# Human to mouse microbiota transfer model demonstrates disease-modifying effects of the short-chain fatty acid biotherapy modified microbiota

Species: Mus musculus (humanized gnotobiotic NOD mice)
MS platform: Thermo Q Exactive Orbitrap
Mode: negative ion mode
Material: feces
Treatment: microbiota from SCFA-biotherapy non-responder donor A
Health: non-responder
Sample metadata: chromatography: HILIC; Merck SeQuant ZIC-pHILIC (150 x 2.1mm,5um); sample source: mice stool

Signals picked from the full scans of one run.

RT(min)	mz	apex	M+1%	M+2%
5.85	237.060	2.7e5	-	-
5.85	367.151	2.7e5	-	-
5.85	125.061	2.6e5	-	-
5.85	270.048	2.3e5	-	-
5.85	257.649	2.3e5	-	-
5.85	351.156	2.3e5	-	-
5.86	131.071	1.4e6	-	-
5.86	256.118	1.1e6	-	-
5.86	259.082	7.2e5	-	-
5.86	353.173	6.0e5	-	-
5.86	261.135	4.4e5	-	-
5.86	354.119	3.9e5	-	-
5.86	554.282	3.9e5	-	-
5.86	314.125	3.6e5	-	-
5.86	382.150	3.5e5	-	-
5.86	296.086	3.0e5	-	-
5.86	304.069	2.7e5	-	-
5.86	404.135	2.6e5	-	-
5.86	374.089	2.4e5	-	-
5.88	172.098	3.1e5	-	-
5.88	358.197	2.6e5	-	-
5.88	164.072	2.5e5	-	-
5.88	243.160	2.3e5	-	-
5.88	432.129	2.3e5	-	-
5.89	135.045	4.9e5	-	-
5.89	298.093	3.7e5	-	-
5.89	423.175	3.3e5	-	-
5.89	138.020	2.7e5	-	-
5.89	299.113	2.5e5	-	-
5.91	190.054	1.1e6	23	-
5.91	301.093	3.4e5	-	-
5.92	235.109	4.6e5	-	-
5.92	197.082	3.4e5	-	-
5.95	225.041	3.8e5	-	-
5.95	340.103	3.3e5	-	-
5.97	413.109	3.5e5	-	-
5.97	369.118	2.8e5	-	-
5.97	258.657	2.5e5	-	-
5.97	221.082	2.4e5	-	-
5.97	155.071	2.3e5	-	-
5.98	305.087	2.9e5	-	-
5.98	385.113	2.9e5	-	-
5.98	284.077	2.8e5	-	-
5.98	332.078	2.6e5	-	-
5.98	182.082	2.6e5	-	-
6.00	255.087	6.4e5	-	-
6.00	220.062	5.7e5	-	-
6.00	365.136	5.1e5	-	-
6.00	396.129	3.5e5	-	-
6.00	335.126	3.4e5	-	-
6.00	228.060	3.2e5	-	-
6.00	184.098	2.8e5	-	-
6.00	167.071	2.8e5	-	-
6.00	321.146	2.5e5	-	-
6.00	298.129	2.2e5	-	-
6.01	186.077	1.2e6	-	-
6.01	212.093	4.9e5	-	-
6.01	310.129	3.3e5	-	-
6.01	271.119	3.1e5	-	-
6.01	380.252	2.6e5	-	-
6.01	141.056	2.5e5	-	-
6.03	201.124	1.7e6	-	-
6.03	343.103	1.4e6	-	-
6.03	310.093	9.8e5	-	-
6.03	243.088	5.8e5	-	-
6.03	223.109	3.8e5	-	-
6.03	344.111	3.4e5	-	-
6.03	423.174	3.3e5	-	-
6.03	303.072	3.1e5	-	-
6.03	227.140	2.6e5	-	-
6.03	251.076	2.6e5	-	-
6.03	394.149	2.5e5	-	-
6.03	159.030	2.5e5	-	-
6.03	361.139	2.2e5	-	-
6.04	241.072	1.0e6	-	-
6.04	288.156	3.8e5	-	-
6.04	274.130	3.5e5	-	-
6.04	170.082	3.2e5	-	-
6.04	361.162	2.9e5	-	-
6.04	230.075	2.4e5	-	-
6.04	225.161	2.4e5	-	-
6.04	320.134	2.2e5	-	-
6.06	198.077	1.0e6	-	-
6.06	123.045	4.8e5	-	-
6.06	222.089	2.7e5	-	-
6.06	279.135	2.6e5	-	-
6.06	194.082	2.5e5	-	-
6.06	350.172	2.3e5	-	-
6.06	278.221	2.2e5	-	-
6.07	393.083	6.8e5	-	-
6.07	226.072	6.0e5	-	-
6.07	285.098	5.5e5	-	-
6.07	212.056	3.1e5	-	-
6.07	340.140	3.0e5	-	-
6.07	161.045	2.2e5	-	-
6.09	245.067	1.3e6	-	-
6.09	240.060	5.7e5	-	-
6.09	194.046	4.3e5	-	-
6.09	289.093	3.1e5	-	-
6.09	169.098	2.5e5	-	-
6.09	609.145	2.5e5	-	-
6.09	258.145	2.4e5	-	-
6.10	243.124	6.1e5	-	-
6.10	189.077	5.8e5	-	-
6.10	168.067	2.3e5	-	-
6.12	316.128	2.4e5	-	-
6.12	150.056	2.3e5	-	-
6.13	166.054	9.4e5	-	-
6.15	269.046	1.1e6	-	-
6.15	217.072	9.9e5	-	-
6.15	188.035	3.0e5	-	-
6.15	311.104	2.9e5	-	-
6.16	100.986	1.9e6	-	-
6.16	149.028	1.3e6	-	-
6.16	144.975	9.1e5	-	-
6.16	116.050	3.0e5	-	-
6.18	121.029	1.2e6	-	-
6.19	144.045	4.3e5	-	-
6.42	115.076	3.3e5	-	-
6.42	166.957	2.4e5	-	-
6.42	316.134	2.2e5	-	-
6.51	289.112	4.0e5	-	-
6.53	303.091	6.2e5	-	-
6.54	248.093	6.9e5	-	-
6.54	300.193	2.3e5	-	-
6.56	256.065	1.8e6	-	-
6.56	236.056	1.5e6	9	-
6.56	423.275	1.4e6	32	-
6.56	250.072	1.3e6	16	-
6.56	297.146	5.7e5	-	-
6.56	250.157	5.1e5	40	-
6.56	243.051	5.0e5	-	-
6.56	361.092	4.2e5	-	-
6.56	349.139	4.1e5	-	-
6.56	193.017	3.6e5	-	-
6.56	323.627	2.9e5	-	-
6.56	381.192	2.4e5	-	-
6.56	253.108	2.3e5	-	-
6.57	131.071	2.2e6	-	-
6.57	295.082	2.0e6	15	-
6.57	254.103	1.2e6	-	-
6.57	295.130	1.1e6	-	-
6.57	208.061	6.4e5	-	-
6.57	293.151	6.2e5	-	-
6.57	242.066	5.8e5	-	-
6.57	381.227	4.5e5	-	-
6.57	343.213	3.8e5	-	-
6.57	281.115	3.5e5	-	-
6.57	255.124	3.2e5	-	-
6.57	164.035	2.8e5	-	-
6.57	379.212	2.6e5	-	-
6.57	257.139	2.5e5	-	-
6.57	258.156	2.5e5	-	-
6.57	184.098	2.5e5	-	-
6.57	271.155	2.2e5	-	-
6.59	253.051	2.2e6	18	-
6.59	353.172	4.5e5	-	-
6.59	248.059	3.7e5	-	-
6.59	322.128	3.6e5	-	-
6.59	202.018	3.5e5	-	-
6.59	359.208	3.5e5	-	-
6.59	137.024	3.1e5	-	-
6.59	215.140	3.0e5	-	-
6.60	165.056	1.7e6	-	-
6.60	320.078	2.2e5	-	-
6.62	221.045	1.2e6	11	-
6.62	227.140	2.3e5	-	-
6.68	243.616	5.1e5	-	-
6.68	235.028	3.6e5	-	-
6.70	353.049	8.6e5	-	-
6.70	291.049	7.1e5	21	-
6.70	379.249	5.0e5	-	-
6.73	272.076	2.4e5	-	-
6.76	305.044	2.7e5	-	-
6.77	316.127	2.4e5	-	-
6.79	282.061	6.4e5	-	-
6.80	304.134	3.1e5	-	-
6.86	106.041	6.8e5	-	-
6.86	288.087	4.4e5	-	-
6.86	161.082	3.7e5	-	-
6.89	108.996	4.5e5	-	-
6.96	106.041	9.3e5	-	-
6.96	176.039	6.7e5	-	-
6.96	347.136	3.3e5	-	-
7.11	191.002	2.3e5	-	-
7.13	184.968	2.5e5	-	-
7.14	188.939	2.7e5	-	-
7.17	87.045	1.4e6	-	-
7.22	431.119	2.6e5	-	-
7.26	94.980	1.4e6	-	-
7.29	331.249	3.6e5	-	-
7.29	122.967	3.0e5	-	-
7.31	496.268	2.3e5	-	-
7.32	135.971	1.2e6	-	-
7.34	94.980	1.5e6	-	-
7.37	221.155	3.6e5	-	-
7.39	482.252	6.8e5	-	-
7.42	227.202	1.3e6	-	-
7.42	571.288	2.7e5	-	-
7.43	403.270	8.0e5	-	-
7.43	150.989	2.8e5	-	-
7.45	515.329	6.4e5	-	-
7.45	483.255	2.6e5	-	-
7.49	271.060	3.8e5	-	-
7.49	198.041	2.5e5	-	-
7.51	106.041	2.5e6	-	-
7.51	514.327	2.4e6	-	-
7.51	258.085	4.6e5	-	-
7.51	199.170	4.2e5	-	-
7.51	109.040	3.7e5	-	-
7.51	485.327	3.1e5	-	-
7.51	305.087	2.4e5	-	-
7.51	584.357	2.4e5	-	-
7.51	263.142	2.2e5	-	-
7.52	323.124	2.3e6	39	-
7.52	487.306	1.2e6	43	-
7.52	301.144	8.3e5	-	-
7.52	594.279	7.7e5	-	-
7.52	392.288	4.2e5	-	-
7.52	275.081	3.8e5	-	-
7.52	696.310	2.9e5	-	-
7.54	116.934	1.5e6	-	-
7.54	316.135	1.1e6	-	-
7.54	324.634	9.4e5	-	-
7.54	621.400	5.5e5	-	-
7.54	129.092	3.2e5	-	-
7.55	297.171	1.3e6	48	-
7.55	493.113	9.9e5	-	-
7.55	330.135	8.1e5	-	-
7.55	481.114	6.8e5	-	-
7.55	331.623	5.5e5	-	-
7.57	255.018	1.9e6	-	-
7.57	740.499	1.6e6	-	-
7.57	409.191	1.5e6	-	-
7.57	675.305	1.4e6	80	-
7.57	125.900	8.9e5	-	-
7.57	315.052	6.7e5	-	-
7.57	319.084	5.5e5	-	-
7.58	306.124	1.9e6	-	-
7.58	131.071	1.9e6	-	-
7.58	941.509	1.3e6	-	-
7.58	513.071	8.1e5	-	-
7.58	469.225	6.8e5	-	-
7.58	327.052	6.1e5	-	-
7.60	503.336	1.7e6	-	-
7.61	299.077	2.4e6	-	-
7.61	167.035	2.3e6	-	-
7.61	202.018	1.4e6	-	-
7.63	204.033	2.4e6	-	-
7.63	227.093	2.0e6	-	-
7.63	265.120	2.0e6	-	-
7.63	351.039	2.0e6	-	-
7.63	233.045	1.9e6	-	-
7.63	365.087	1.8e6	-	-
7.63	293.067	1.7e6	-	-
7.63	554.282	1.6e6	-	-
7.63	320.114	1.5e6	-	-
7.63	421.160	1.5e6	-	-
7.64	201.077	2.4e6	-	-
7.64	280.119	2.4e6	-	-
7.64	208.061	2.4e6	-	-
7.64	621.266	2.3e6	-	-
7.64	235.062	2.3e6	-	-
7.64	396.129	2.3e6	-	-
7.64	338.124	2.3e6	-	-
7.64	271.626	2.2e6	-	-
7.64	211.081	2.1e6	-	-
7.64	285.098	2.0e6	-	-
7.64	322.130	1.9e6	-	-
7.64	340.104	1.8e6	-	-
7.64	87.009	1.7e6	-	-
7.64	250.108	1.6e6	-	-
7.64	189.077	1.5e6	-	-
7.64	219.067	1.5e6	-	-
7.64	266.127	1.4e6	-	-
7.64	265.072	1.3e6	-	-
7.64	654.298	1.2e6	-	-
7.64	263.070	1.1e6	-	-
7.64	237.077	1.1e6	-	-
7.64	152.072	9.8e5	-	-
7.66	366.120	2.5e6	-	-
7.66	353.172	2.5e6	-	-
7.66	409.222	2.5e6	-	-
7.66	336.108	2.4e6	-	-
7.66	226.109	2.4e6	-	-
7.66	364.104	2.4e6	-	-
7.66	350.088	2.4e6	-	-
7.66	367.212	2.4e6	-	-
7.66	349.141	2.4e6	-	-
7.66	349.093	2.4e6	-	-
7.66	348.109	2.3e6	-	-
7.66	368.135	2.3e6	-	-
7.66	153.056	2.2e6	-	-
7.66	365.135	2.1e6	-	-
7.66	304.083	2.1e6	-	-
7.66	383.208	2.1e6	-	-
7.66	397.113	2.1e6	-	-
7.66	115.040	2.1e6	-	-
7.66	277.122	2.1e6	-	-
7.66	297.146	2.1e6	-	-
7.66	276.087	2.0e6	-	-
7.66	362.125	2.0e6	-	-
7.66	393.264	2.0e6	-	-
7.66	341.197	2.0e6	-	-
7.66	228.634	2.0e6	-	-
7.66	182.082	2.0e6	-	-
7.66	192.067	2.0e6	-	-
7.66	123.045	2.0e6	-	-
7.66	259.119	2.0e6	-	-
7.66	170.082	1.9e6	-	-
7.66	513.176	1.9e6	-	-
7.66	345.098	1.9e6	-	-
7.66	284.113	1.9e6	-	-
7.66	357.119	1.9e6	-	-
7.66	383.098	1.9e6	-	-
7.66	309.098	1.9e6	-	-
7.66	281.114	1.9e6	-	-
7.66	273.171	1.8e6	-	-
7.66	154.051	1.8e6	-	-
7.66	284.078	1.8e6	-	-
7.66	279.135	1.7e6	-	-
7.66	352.104	1.7e6	-	-
7.66	94.030	1.7e6	-	-
7.66	235.028	1.7e6	-	-
7.66	299.150	1.7e6	-	-
7.66	326.124	1.6e6	-	-
7.66	335.078	1.6e6	-	-
7.66	309.062	1.6e6	-	-
7.66	301.093	1.6e6	-	-
7.66	395.244	1.6e6	-	-
7.66	410.145	1.6e6	-	-
7.66	380.183	1.6e6	-	-
7.66	263.130	1.5e6	-	-
7.66	221.093	1.5e6	-	-
7.66	411.238	1.5e6	-	-
7.66	211.134	1.4e6	-	-
7.66	290.068	1.4e6	-	-
7.66	199.097	1.4e6	-	-
7.66	216.078	1.4e6	-	-
7.66	233.103	1.3e6	-	-
7.66	225.113	1.3e6	-	-
7.66	141.056	1.3e6	-	-
7.66	260.058	1.3e6	-	-
7.66	361.140	1.2e6	-	-
7.66	261.088	1.2e6	-	-
7.66	315.108	1.2e6	-	-
7.66	213.088	1.2e6	-	-
7.66	263.057	1.2e6	-	-
7.67	292.083	2.4e6	-	-
7.67	183.066	2.4e6	-	-
7.67	209.046	2.4e6	-	-
7.67	539.251	2.4e6	-	-
7.67	354.119	2.3e6	-	-
7.67	212.093	2.3e6	-	-
7.67	401.218	2.3e6	-	-
7.67	310.129	2.3e6	-	-
7.67	214.072	2.3e6	-	-
7.67	219.087	2.3e6	-	-
7.67	322.093	2.2e6	-	-
7.67	235.109	2.2e6	-	-
7.67	425.217	2.2e6	-	-
7.67	302.172	2.2e6	-	-
7.67	409.259	2.1e6	-	-
7.67	266.104	2.1e6	-	-
7.67	287.150	2.1e6	-	-
7.67	171.066	2.1e6	-	-
7.67	215.093	2.0e6	-	-
7.67	244.083	2.0e6	-	-
7.67	165.067	2.0e6	-	-
7.67	215.618	2.0e6	-	-
7.67	236.091	2.0e6	-	-
7.67	385.114	2.0e6	-	-
7.67	373.113	2.0e6	-	-
7.67	403.101	1.9e6	-	-
7.67	319.576	1.9e6	-	-
7.67	260.615	1.9e6	-	-
7.67	214.610	1.8e6	-	-
7.67	449.108	1.8e6	-	-
7.67	300.109	1.8e6	-	-
7.67	279.087	1.8e6	-	-
7.67	207.067	1.8e6	-	-
7.67	247.119	1.7e6	-	-
7.67	157.051	1.7e6	-	-
7.67	328.103	1.7e6	-	-
7.67	305.067	1.7e6	-	-
7.67	639.156	1.7e6	-	-
7.67	357.191	1.7e6	-	-
7.67	210.088	1.7e6	-	-
7.67	297.061	1.6e6	-	-
7.67	315.143	1.6e6	-	-
7.67	197.082	1.6e6	-	-
7.67	339.072	1.5e6	-	-
7.67	145.051	1.5e6	-	-
7.67	275.078	1.5e6	-	-
7.67	279.100	1.5e6	-	-
7.67	262.072	1.5e6	-	-
7.67	258.099	1.5e6	-	-
7.67	338.088	1.5e6	-	-
7.67	389.164	1.4e6	-	-
7.67	183.077	1.3e6	-	-
